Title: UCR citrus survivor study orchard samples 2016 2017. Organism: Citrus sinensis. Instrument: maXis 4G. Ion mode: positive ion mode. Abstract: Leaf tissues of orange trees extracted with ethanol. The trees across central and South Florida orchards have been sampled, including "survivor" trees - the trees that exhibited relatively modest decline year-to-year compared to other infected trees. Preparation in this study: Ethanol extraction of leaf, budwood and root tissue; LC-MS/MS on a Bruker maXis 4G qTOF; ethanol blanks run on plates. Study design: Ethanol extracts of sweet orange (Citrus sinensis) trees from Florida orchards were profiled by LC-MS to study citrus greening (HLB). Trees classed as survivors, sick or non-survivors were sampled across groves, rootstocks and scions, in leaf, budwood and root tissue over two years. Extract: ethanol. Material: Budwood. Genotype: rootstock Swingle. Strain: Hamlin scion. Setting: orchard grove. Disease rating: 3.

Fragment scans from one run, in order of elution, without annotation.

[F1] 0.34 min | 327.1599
strong (>30%): 327.163 271.097
medium (5-30%): 298.115 297.118 286.113 285.117 272.106 255.066 253.131 253.085 243.067 239.071 227.068 211.082 199.074 188.045 185.060 163.058 157.018
weak (<5%): 280.125 277.979 241.089

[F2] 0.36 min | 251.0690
strong (>30%): 251.071
medium (5-30%): 247.925 235.762 234.957 229.083 211.936 208.964 199.920 195.066 193.000 188.170 184.971 180.211 158.977 152.963 148.997 148.078 148.039 144.061 141.044 85.027
weak (<5%): 175.142

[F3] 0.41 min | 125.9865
strong (>30%): 84.959
medium (5-30%): 108.263 106.497
weak (<5%): 86.597

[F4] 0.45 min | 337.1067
strong (>30%): 337.104
medium (5-30%): 335.082 318.962 318.250 315.088 313.207 309.068 303.995 299.905 296.914 295.979 294.917 281.021 274.993 267.044 242.060 239.047 234.960 210.915 203.011 181.016 132.975

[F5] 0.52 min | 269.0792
strong (>30%): 136.062
medium (5-30%): 248.055 246.931 246.002 242.925 222.038 217.970 216.974 211.033 209.005 198.959 194.062 164.058 137.065 136.028 134.946 115.039 87.049
weak (<5%): 258.984 251.064 250.019 221.877

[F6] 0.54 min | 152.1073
strong (>30%): 152.108 121.065
medium (5-30%): 122.068 111.969
weak (<5%): 146.029

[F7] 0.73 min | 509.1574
strong (>30%): 282.087 281.082 251.070
medium (5-30%): 506.781 490.922 484.831 473.877 457.153 453.018 396.083 331.923 325.873 300.090 299.096 296.993 281.043 277.025 269.075 260.095 252.078 195.177 128.893

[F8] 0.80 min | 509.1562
strong (>30%): 281.080 251.067
medium (5-30%): 498.489 456.948 455.105 446.850 442.806 392.730 386.849 381.808 349.777 347.007 345.137 299.086 282.088 281.014 269.076 269.044 265.084 259.102 195.217 163.153

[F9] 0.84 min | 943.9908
strong (>30%): 943.993
medium (5-30%): 905.848 880.716 810.934 781.918 732.283 699.887 621.201 581.300 448.875 416.825 249.003 176.977
weak (<5%): 898.877 840.639 835.868 788.827 745.882 712.729 657.683 655.965 639.884

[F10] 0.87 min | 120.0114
strong (>30%): 120.013 96.996
medium (5-30%): 101.061 78.983
weak (<5%): 101.947

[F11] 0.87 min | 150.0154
strong (>30%): 150.013 132.001
medium (5-30%): 127.013 122.015 118.005

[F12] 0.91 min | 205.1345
strong (>30%): 205.138 160.077
medium (5-30%): 202.064 186.968 179.044 176.021 175.969 171.023 161.081 161.060 160.020 143.069 132.046 131.053 123.118
weak (<5%): 199.948 186.899

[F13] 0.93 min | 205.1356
strong (>30%): 205.135 160.076
medium (5-30%): 192.035 177.011 158.000 153.192 133.978 132.077 124.999 121.100 117.060 95.088 91.069
weak (<5%): 203.150

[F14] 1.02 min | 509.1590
strong (>30%): 299.089 281.079 251.063
medium (5-30%): 506.818 493.130 448.028 441.011 438.779 428.832 425.817 422.957 414.850 338.084 293.037 282.084 276.274 269.080 259.978 245.022 229.081 227.093 146.979

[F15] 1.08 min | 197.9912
strong (>30%): 174.973
medium (5-30%): 197.993 193.013 192.973 188.972 179.228 176.982 176.964 176.013 175.967 167.039 156.963 153.001 150.966 146.960 145.053 128.988

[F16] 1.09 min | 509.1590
strong (>30%): 281.081 251.071
medium (5-30%): 503.813 465.381 458.844 449.241 438.835 391.084 335.123 301.008 300.215 299.087 295.256 282.084 281.031 270.078 269.081 260.104 256.019 252.067 229.093 193.949

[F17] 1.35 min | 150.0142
strong (>30%): 150.015
medium (5-30%): 132.005 128.021

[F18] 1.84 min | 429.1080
strong (>30%): 315.111 297.103 271.124
medium (5-30%): 401.110 379.077 357.127 343.102 338.128 333.136 325.075 317.114 317.035 316.118 298.104 279.094 279.043 273.077 269.110 253.116 241.034 207.057 172.040

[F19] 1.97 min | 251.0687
strong (>30%): 251.067 206.081 120.082
medium (5-30%): 244.114 234.957 234.078 226.930 222.051 207.085 188.069 188.045 166.094 148.051 147.120 146.064
weak (<5%): 245.955 238.096 230.931 229.087 206.027 189.071 77.036

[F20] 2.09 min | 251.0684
strong (>30%): 251.068
medium (5-30%): 247.918 246.979 241.941 239.984 234.943 230.935 229.064 228.892 226.999 221.063 203.943 198.937 195.067 143.027 141.150 136.045 108.085 106.046 93.069
weak (<5%): 216.940

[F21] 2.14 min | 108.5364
strong (>30%): 98.513
medium (5-30%): 104.379 96.009 87.006

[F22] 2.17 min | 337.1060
strong (>30%): 337.104
medium (5-30%): 328.038 327.151 312.931 312.900 312.738 305.097 290.250 289.789 286.933 285.103 280.893 278.928 276.913 273.116 211.069 201.053 191.008 127.037 122.107 91.056 91.044

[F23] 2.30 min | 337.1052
strong (>30%): 337.106
medium (5-30%): 326.911 323.054 313.367 312.932 309.083 308.907 300.086 294.924 289.983 276.914 265.055 257.061 251.064 237.035 234.956 229.946 223.060 211.037 179.066 115.002
weak (<5%): 178.062

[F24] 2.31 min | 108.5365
strong (>30%): 98.513
medium (5-30%): 96.007 87.004
weak (<5%): 98.752

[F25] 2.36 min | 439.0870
strong (>30%): 439.086
medium (5-30%): 436.737 419.946 419.845 417.080 409.108 403.153 401.765 396.891 368.862 368.124 350.378 334.069 308.059 259.099 252.099 245.022 220.997 209.132 136.009 129.086 99.044

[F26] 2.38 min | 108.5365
strong (>30%): 97.016 96.009 87.003
medium (5-30%): 90.949

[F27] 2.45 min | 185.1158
strong (>30%): 185.116 170.038 161.038
medium (5-30%): 179.049 179.003 172.966 167.020 163.030 160.966 152.035 143.982 128.063 113.966
weak (<5%): 169.084 132.962

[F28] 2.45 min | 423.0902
strong (>30%): 423.091
medium (5-30%): 379.097 213.036
weak (<5%): 407.269 380.113 379.003 353.196 349.080 337.094 299.897 272.049 267.818 255.053 207.101 188.032 185.105 181.042 175.039 174.022 153.127 132.102 120.083

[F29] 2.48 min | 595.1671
strong (>30%): 595.171 463.120 343.081
medium (5-30%): 475.120 464.134 445.109 428.107 427.101 409.098 397.094 373.092 367.085 355.083 350.140 344.086 337.109 328.068 327.081 314.080 313.067 287.055 217.047

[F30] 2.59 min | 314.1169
strong (>30%): 149.060
medium (5-30%): 311.082 303.163 296.145 294.911 293.918 293.097 293.065 291.916 274.972 267.047 257.072 255.892 249.029 243.084 232.937 209.048 164.066 162.013 160.087 139.016 94.075
